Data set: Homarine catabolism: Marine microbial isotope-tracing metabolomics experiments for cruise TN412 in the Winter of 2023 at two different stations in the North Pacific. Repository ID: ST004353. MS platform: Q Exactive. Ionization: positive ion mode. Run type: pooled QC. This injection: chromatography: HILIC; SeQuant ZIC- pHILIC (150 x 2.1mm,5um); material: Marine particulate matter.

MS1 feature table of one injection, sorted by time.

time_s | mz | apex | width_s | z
115 | 552.265 | 7.8e4 | 13 | -
115 | 223.118 | 6.8e4 | 8 | -
115 | 116.071 | 5.9e4 | 16 | -
115 | 454.228 | 4.7e4 | 13 | -
115 | 269.139 | 3.8e4 | 10 | -
115 | 144.102 | 3.1e4 | 16 | -
116 | 482.260 | 9.9e4 | 14 | -
116 | 271.238 | 6.8e4 | 14 | -
116 | 566.428 | 6.5e4 | 30 | -
116 | 143.107 | 6.3e4 | 7 | -
116 | 532.296 | 5.0e4 | 15 | -
116 | 209.139 | 4.6e4 | 6 | -
116 | 296.170 | 4.4e4 | 10 | -
116 | 223.097 | 4.3e4 | 70 | -
116 | 450.234 | 3.6e4 | 16 | -
116 | 524.234 | 3.6e4 | 10 | -
116 | 378.212 | 3.4e4 | 22 | -
116 | 81.071 | 2.5e4 | 7 | -
116 | 96.045 | 2.4e4 | 9 | -
117 | 358.885 | 8.7e4 | 7 | -
117 | 328.233 | 6.8e4 | 7 | -
117 | 174.149 | 5.0e4 | 8 | -
117 | 114.128 | 4.1e4 | 136 | -
117 | 154.086 | 3.8e4 | 34 | -
117 | 200.894 | 3.6e4 | 15 | -
117 | 279.171 | 3.3e4 | 9 | -
117 | 136.076 | 2.6e4 | 6 | -
117 | 228.007 | 2.6e4 | 10 | -
118 | 442.970 | 2.1e5 | 6 | -
118 | 444.970 | 1.9e5 | 6 | -
118 | 106.905 | 1.6e5 | 6 | -
118 | 180.102 | 1.2e5 | 9 | -
118 | 401.943 | 9.6e4 | 6 | -
118 | 403.943 | 9.3e4 | 7 | -
118 | 194.989 | 5.7e4 | 6 | -
118 | 105.045 | 5.4e4 | 127 | -
118 | 323.866 | 5.3e4 | 4 | -
118 | 380.158 | 3.5e4 | 6 | -
118 | 149.096 | 2.6e4 | 13 | -
118 | 228.232 | 2.5e4 | 9 | -
119 | 108.905 | 1.7e5 | 6 | -
119 | 356.885 | 9.8e4 | 7 | -
119 | 167.107 | 8.6e4 | 18 | -
119 | 192.989 | 7.7e4 | 6 | -
119 | 343.296 | 7.6e4 | 24 | -
119 | 304.248 | 7.4e4 | 19 | -
119 | 248.186 | 6.7e4 | 6 | -
119 | 466.280 | 5.2e4 | 12 | -
119 | 474.201 | 4.5e4 | 39 | -
119 | 326.181 | 4.3e4 | 14 | -
119 | 177.102 | 3.1e4 | 4 | -
119 | 125.096 | 3.0e4 | 17 | -
119 | 105.074 | 2.9e4 | 17 | -
119 | 211.108 | 2.4e4 | 12 | -
120 | 284.207 | 9.6e4 | 8 | -
120 | 251.131 | 7.1e4 | 7 | -
120 | 87.056 | 2.4e4 | 13 | -
121 | 348.165 | 5.7e4 | 11 | -
121 | 368.243 | 2.9e4 | 5 | -
121 | 246.207 | 2.0e5 | 16 | -
121 | 376.197 | 1.3e5 | 13 | -
121 | 454.347 | 5.1e4 | 24 | -
121 | 170.118 | 2.9e4 | 11 | -
121 | 227.344 | 2.7e4 | 17 | -
122 | 180.175 | 1.1e5 | 10 | -
122 | 245.186 | 6.7e4 | 12 | -
122 | 208.170 | 5.8e4 | 12 | -
122 | 178.086 | 4.4e4 | 5 | -
122 | 300.181 | 4.4e4 | 13 | -
122 | 313.143 | 4.0e4 | 47 | -
122 | 440.213 | 3.3e4 | 7 | -
122 | 139.988 | 3.1e4 | 11 | -
122 | 68.050 | 3.1e4 | 16 | -
122 | 521.359 | 3.0e4 | 11 | -
123 | 344.207 | 5.7e4 | 18 | -
123 | 186.149 | 3.8e4 | 13 | -
123 | 181.159 | 3.4e4 | 4 | -
123 | 396.801 | 3.4e4 | 22 | -
124 | 117.091 | 1.4e5 | 5 | -
124 | 163.148 | 5.1e4 | 7 | -
124 | 185.092 | 5.0e4 | 6 | -
124 | 121.101 | 4.3e4 | 34 | -
124 | 111.081 | 3.5e4 | 18 | -
124 | 112.025 | 3.3e4 | 65 | -
124 | 112.144 | 3.1e4 | 14 | -
124 | 215.978 | 2.8e4 | 4 | -
124 | 234.134 | 2.7e4 | 6 | -
124 | 124.112 | 2.5e4 | 6 | -
125 | 80.050 | 9.3e4 | 177 | -
125 | 117.103 | 5.3e4 | 20 | -
125 | 260.186 | 4.6e4 | 7 | -
125 | 271.117 | 4.0e4 | 8 | -
126 | 453.344 | 1.8e5 | 21 | -
126 | 334.186 | 1.0e5 | 8 | -
126 | 624.322 | 3.8e4 | 8 | -
126 | 285.181 | 3.2e4 | 33 | -
126 | 227.164 | 3.1e4 | 8 | -
126 | 392.288 | 3.0e4 | 21 | -
126 | 111.067 | 3.0e4 | 8 | -
126 | 404.192 | 2.6e4 | 9 | -
127 | 174.113 | 1.7e5 | 7 | -
127 | 124.076 | 8.5e4 | 9 | -
127 | 107.071 | 8.4e4 | 8 | -
127 | 151.087 | 6.8e4 | 12 | -
127 | 596.291 | 6.6e4 | 8 | -
127 | 310.186 | 5.8e4 | 11 | -
127 | 385.317 | 4.9e4 | 11 | -
127 | 64.017 | 4.3e4 | 12 | -
127 | 228.007 | 4.3e4 | 10 | -
127 | 163.075 | 3.5e4 | 29 | -
127 | 77.039 | 3.4e4 | 30 | -
127 | 159.030 | 3.4e4 | 5 | -
127 | 187.133 | 3.2e4 | 9 | -
127 | 366.176 | 2.8e4 | 5 | -
128 | 217.105 | 2.3e5 | 5 | -
128 | 130.086 | 2.2e5 | 8 | -
128 | 151.097 | 2.2e5 | 6 | -
128 | 473.198 | 1.9e5 | 49 | -
128 | 266.160 | 1.7e5 | 7 | -
128 | 233.079 | 7.5e4 | 6 | -
128 | 282.155 | 7.3e4 | 6 | -
128 | 176.128 | 5.2e4 | 10 | -
128 | 160.133 | 5.0e4 | 5 | -
128 | 394.207 | 4.8e4 | 28 | -
128 | 290.160 | 4.6e4 | 24 | -
128 | 392.243 | 3.8e4 | 26 | -
128 | 173.081 | 2.6e4 | 8 | -
129 | 97.077 | 1.4e5 | 7 | -
129 | 270.038 | 5.5e4 | 20 | -
129 | 262.165 | 4.0e4 | 14 | -
129 | 384.358 | 3.7e4 | 37 | -
129 | 336.132 | 3.7e4 | 7 | -
129 | 110.072 | 3.4e4 | 16 | -
129 | 227.338 | 2.8e4 | 20 | -
129 | 157.097 | 2.7e4 | 18 | -
130 | 138.091 | 1.7e5 | 8 | -
130 | 283.139 | 9.1e4 | 6 | -
130 | 442.229 | 4.1e4 | 17 | -
130 | 141.114 | 3.1e4 | 12 | -
131 | 300.165 | 9.7e4 | 8 | -
131 | 193.134 | 6.6e4 | 27 | -
131 | 129.103 | 4.8e4 | 7 | -
131 | 165.076 | 4.4e4 | 12 | -
131 | 219.057 | 3.8e4 | 5 | -
131 | 123.117 | 3.6e4 | 30 | -
131 | 364.197 | 3.6e4 | 17 | -
131 | 139.915 | 2.4e4 | 7 | -
132 | 181.026 | 5.5e4 | 5 | -
132 | 312.229 | 3.7e4 | 6 | -
132 | 153.139 | 3.6e4 | 5 | -
132 | 111.081 | 3.1e4 | 8 | -
132 | 323.089 | 1.3e5 | 10 | -
132 | 302.160 | 7.0e4 | 9 | -
132 | 328.197 | 5.6e4 | 10 | -
132 | 244.264 | 3.6e4 | 21 | -
132 | 265.155 | 3.1e4 | 6 | -
133 | 230.175 | 1.6e5 | 8 | -
133 | 275.233 | 1.3e5 | 6 | -
133 | 422.202 | 1.1e5 | 11 | -
133 | 184.170 | 4.7e4 | 9 | -
133 | 166.159 | 3.9e4 | 6 | -
134 | 231.170 | 9.9e4 | 10 | -
134 | 285.133 | 9.3e4 | 13 | -
134 | 394.171 | 8.4e4 | 9 | -
134 | 116.071 | 6.2e4 | 18 | -
134 | 306.191 | 5.9e4 | 15 | -
134 | 84.081 | 5.0e4 | 11 | -
134 | 343.197 | 3.4e4 | 7 | -
134 | 109.065 | 2.8e4 | 10 | -
135 | 396.275 | 2.2e5 | 10 | 1
135 | 407.312 | 5.7e4 | 6 | -
135 | 116.017 | 5.1e4 | 6 | -
135 | 228.171 | 5.1e4 | 10 | -
135 | 137.071 | 4.8e4 | 9 | -
135 | 298.140 | 4.3e4 | 5 | -
135 | 272.233 | 4.1e4 | 8 | -
135 | 262.144 | 3.5e4 | 10 | -
135 | 386.202 | 3.4e4 | 6 | -
135 | 145.097 | 3.4e4 | 5 | -
135 | 301.212 | 3.2e4 | 5 | -
135 | 234.134 | 3.0e4 | 7 | -
136 | 324.165 | 9.6e4 | 6 | -
136 | 162.113 | 7.1e4 | 8 | -
136 | 144.102 | 6.8e4 | 6 | -
136 | 307.117 | 6.8e4 | 5 | -
136 | 350.181 | 5.6e4 | 6 | -
136 | 230.139 | 5.1e4 | 9 | -
136 | 155.107 | 4.6e4 | 12 | -
136 | 306.264 | 4.5e4 | 10 | -
136 | 290.196 | 4.0e4 | 8 | -
136 | 119.086 | 3.3e4 | 18 | -
136 | 304.176 | 3.3e4 | 11 | -
136 | 348.202 | 3.3e4 | 8 | -
136 | 200.128 | 3.2e4 | 6 | -
136 | 216.095 | 3.1e4 | 36 | -
136 | 213.124 | 3.0e4 | 8 | -
136 | 318.155 | 2.6e4 | 10 | -
137 | 216.159 | 2.1e5 | 5 | -
137 | 130.086 | 1.8e5 | 4 | -
137 | 450.285 | 1.6e5 | 6 | 1
137 | 132.102 | 1.6e5 | 6 | -
137 | 275.112 | 1.3e5 | 4 | -
137 | 362.254 | 1.2e5 | 6 | -
137 | 211.097 | 1.2e5 | 4 | -
137 | 342.176 | 1.1e5 | 3 | -
137 | 320.171 | 1.1e5 | 6 | -
137 | 288.144 | 1.1e5 | 4 | -
137 | 222.124 | 7.4e4 | 5 | -
137 | 183.102 | 7.4e4 | 6 | -
137 | 351.217 | 7.2e4 | 11 | -
137 | 165.114 | 7.2e4 | 6 | -
137 | 211.108 | 6.6e4 | 6 | -
137 | 103.087 | 6.6e4 | 10 | -
137 | 274.165 | 5.9e4 | 6 | -
137 | 315.301 | 5.9e4 | 17 | -
137 | 132.066 | 5.5e4 | 4 | -
137 | 294.155 | 5.5e4 | 8 | -
137 | 127.087 | 5.4e4 | 8 | -
137 | 246.170 | 5.1e4 | 11 | -
137 | 384.223 | 4.8e4 | 4 | -
137 | 243.087 | 4.7e4 | 5 | -
137 | 257.102 | 4.7e4 | 6 | -
137 | 187.144 | 4.6e4 | 4 | -
137 | 186.113 | 4.6e4 | 7 | -
137 | 260.150 | 4.6e4 | 14 | -
137 | 211.144 | 4.3e4 | 4 | -
137 | 170.118 | 4.2e4 | 8 | -
137 | 165.091 | 4.1e4 | 5 | -
137 | 368.243 | 4.1e4 | 9 | -
137 | 306.182 | 4.1e4 | 8 | -
137 | 287.233 | 3.9e4 | 6 | -
137 | 365.195 | 3.9e4 | 4 | -
137 | 310.149 | 3.6e4 | 4 | -
137 | 318.191 | 3.5e4 | 6 | -
137 | 258.170 | 3.5e4 | 6 | -
137 | 412.269 | 3.2e4 | 11 | -
137 | 171.138 | 3.2e4 | 7 | -
137 | 394.259 | 3.2e4 | 9 | -
137 | 222.113 | 3.0e4 | 6 | -
137 | 139.988 | 2.7e4 | 27 | -
137 | 181.122 | 2.6e4 | 10 | -
137 | 147.080 | 2.4e4 | 9 | -
137 | 81.071 | 2.4e4 | 6 | -
138 | 308.207 | 1.6e5 | 3 | -
138 | 312.165 | 1.2e5 | 4 | -
138 | 232.154 | 1.1e5 | 4 | -
138 | 245.138 | 1.1e5 | 5 | -
138 | 277.095 | 9.9e4 | 6 | -
138 | 209.069 | 9.8e4 | 13 | -
138 | 471.215 | 8.8e4 | 6 | -
138 | 358.208 | 8.2e4 | 4 | -
138 | 229.155 | 6.5e4 | 4 | -
138 | 225.134 | 6.4e4 | 5 | -
138 | 169.086 | 6.4e4 | 6 | -
138 | 204.123 | 5.8e4 | 6 | -
138 | 188.128 | 5.8e4 | 7 | -
138 | 256.166 | 5.8e4 | 7 | -
138 | 227.139 | 5.7e4 | 4 | -
138 | 170.154 | 5.6e4 | 5 | -
138 | 217.155 | 5.2e4 | 5 | -
138 | 201.112 | 5.0e4 | 9 | -
138 | 340.197 | 5.0e4 | 4 | -
138 | 185.117 | 4.8e4 | 9 | -
138 | 227.128 | 4.8e4 | 5 | -
138 | 123.081 | 4.8e4 | 9 | -
138 | 216.123 | 4.7e4 | 7 | -
138 | 156.102 | 4.6e4 | 28 | -
138 | 105.070 | 4.6e4 | 15 | -
138 | 237.123 | 4.4e4 | 7 | -
138 | 138.066 | 4.0e4 | 7 | -
138 | 203.139 | 3.9e4 | 14 | -
138 | 141.091 | 3.8e4 | 5 | -
138 | 152.071 | 3.8e4 | 17 | -
138 | 184.133 | 3.8e4 | 6 | -
138 | 199.096 | 3.8e4 | 12 | -
138 | 210.113 | 3.7e4 | 24 | -
138 | 225.123 | 3.4e4 | 6 | -
138 | 384.237 | 3.3e4 | 5 | -
138 | 141.113 | 3.2e4 | 17 | -
139 | 86.061 | 1.7e5 | 26 | -
139 | 174.113 | 1.6e5 | 9 | -
139 | 192.123 | 1.0e5 | 7 | -
139 | 190.072 | 6.3e4 | 7 | -
139 | 178.086 | 5.6e4 | 6 | -
139 | 248.164 | 3.2e4 | 5 | -
139 | 246.134 | 3.2e4 | 31 | -
139 | 166.086 | 3.0e4 | 12 | -
139 | 316.285 | 2.9e4 | 6 | -
139 | 101.080 | 2.9e4 | 6 | -
140 | 125.071 | 1.8e5 | 15 | -
140 | 142.086 | 1.4e5 | 11 | -
140 | 62.061 | 6.5e4 | 19 | -
140 | 101.071 | 5.8e4 | 19 | -
140 | 281.123 | 5.3e4 | 7 | -
140 | 97.992 | 4.6e4 | 36 | -
140 | 110.072 | 4.4e4 | 37 | -
141 | 95.061 | 2.0e5 | 128 | -
141 | 298.150 | 9.8e4 | 6 | -
141 | 112.062 | 6.0e4 | 13 | -
141 | 251.054 | 4.6e4 | 27 | -
141 | 213.094 | 3.9e4 | 45 | -
141 | 191.111 | 3.3e4 | 12 | -
141 | 298.097 | 2.6e4 | 6 | -
141 | 273.074 | 2.4e4 | 5 | -
142 | 112.087 | 9.1e4 | 23 | -
142 | 228.123 | 8.5e4 | 13 | -
142 | 329.280 | 5.1e4 | 41 | -
142 | 228.007 | 4.3e4 | 19 | -
142 | 172.097 | 3.3e4 | 34 | -
143 | 225.207 | 1.7e5 | 35 | 1
143 | 155.070 | 9.8e4 | 8 | -
143 | 127.073 | 6.7e4 | 25 | -
143 | 252.048 | 6.1e4 | 31 | -
143 | 402.212 | 4.1e4 | 15 | -
143 | 160.097 | 3.1e4 | 37 | -
143 | 184.920 | 3.0e4 | 28 | -
143 | 170.027 | 2.8e4 | 8 | -
143 | 75.056 | 1.1e5 | 64 | -
143 | 89.108 | 1.1e5 | 99 | -
143 | 111.044 | 8.5e4 | 7 | -
143 | 88.113 | 8.3e4 | 54 | -
143 | 139.018 | 4.7e4 | 37 | -
143 | 73.065 | 3.9e4 | 38 | -
143 | 64.017 | 3.0e4 | 10 | -
143 | 164.136 | 2.7e4 | 33 | -
144 | 62.061 | 8.9e4 | 20 | -
144 | 314.180 | 5.0e4 | 10 | -
146 | 235.081 | 3.6e4 | 11 | -
146 | 170.129 | 2.6e4 | 10 | -
147 | 175.097 | 4.6e4 | 11 | -
147 | 338.056 | 4.1e4 | 42 | -
147 | 330.264 | 3.3e4 | 6 | -
147 | 217.089 | 2.9e4 | 29 | -
147 | 460.270 | 2.8e4 | 13 | -
149 | 93.045 | 3.1e4 | 15 | -
149 | 108.081 | 3.1e4 | 8 | -
149 | 193.095 | 2.9e4 | 17 | -
150 | 87.056 | 3.6e4 | 21 | -
150 | 382.130 | 3.1e4 | 6 | -
150 | 236.113 | 2.5e4 | 10 | -
151 | 250.892 | 3.6e4 | 29 | -
151 | 199.181 | 3.4e4 | 62 | -
151 | 65.027 | 3.3e4 | 28 | -
151 | 146.926 | 3.1e4 | 45 | -
151 | 96.928 | 2.5e4 | 27 | -
151 | 153.091 | 2.5e4 | 13 | -
152 | 118.123 | 3.2e4 | 46 | -
152 | 140.082 | 2.5e4 | 9 | -
153 | 354.994 | 2.8e4 | 26 | -
153 | 68.050 | 2.7e4 | 26 | -
154 | 432.239 | 2.7e4 | 10 | -
154 | 89.071 | 1.1e5 | 18 | -
156 | 79.022 | 9.7e4 | 12 | -
156 | 312.202 | 6.6e4 | 19 | -
156 | 102.055 | 2.4e4 | 20 | -
157 | 249.133 | 1.1e5 | 22 | -
157 | 100.040 | 2.9e4 | 45 | -
157 | 72.045 | 2.8e4 | 17 | -
157 | 127.087 | 2.5e4 | 11 | -
158 | 105.074 | 4.6e4 | 29 | -
158 | 108.081 | 3.8e4 | 27 | -
158 | 227.331 | 2.5e4 | 21 | -
158 | 233.112 | 2.4e4 | 17 | -
159 | 429.279 | 3.9e4 | 34 | -
159 | 212.033 | 3.1e4 | 40 | -
159 | 277.095 | 2.5e4 | 11 | -
159 | 320.171 | 2.5e4 | 12 | -
159 | 163.075 | 2.5e4 | 6 | -
160 | 244.191 | 2.9e4 | 18 | -
160 | 215.088 | 2.9e4 | 6 | -
161 | 112.051 | 3.7e4 | 12 | -
161 | 82.053 | 2.7e4 | 36 | -
162 | 159.113 | 4.5e4 | 27 | -
162 | 268.147 | 3.5e4 | 17 | -
162 | 123.041 | 3.5e4 | 40 | -
162 | 288.290 | 2.4e4 | 22 | -
163 | 367.094 | 1.4e5 | 83 | -
163 | 260.113 | 1.3e5 | 41 | -
163 | 171.138 | 3.7e4 | 39 | -
163 | 227.175 | 3.3e4 | 24 | -
164 | 112.087 | 7.3e4 | 24 | -
164 | 99.044 | 5.8e4 | 30 | -
164 | 460.270 | 3.2e4 | 22 | -
164 | 64.017 | 2.9e4 | 4 | -
164 | 112.025 | 2.6e4 | 17 | -
165 | 99.056 | 1.1e5 | 179 | -
165 | 228.232 | 4.4e4 | 89 | -
165 | 213.094 | 4.4e4 | 124 | -
165 | 150.027 | 2.9e4 | 33 | -
166 | 107.071 | 6.7e4 | 18 | -
167 | 107.086 | 2.5e4 | 6 | -
168 | 257.267 | 2.5e4 | 7 | -
168 | 314.180 | 2.4e4 | 11 | -
169 | 124.097 | 3.6e4 | 11 | -
171 | 350.918 | 2.6e4 | 18 | -
172 | 250.892 | 3.6e4 | 6 | -
172 | 382.130 | 2.4e4 | 6 | -
173 | 97.040 | 1.3e5 | 13 | -
173 | 62.982 | 5.7e4 | 45 | -
173 | 97.089 | 5.3e4 | 23 | -
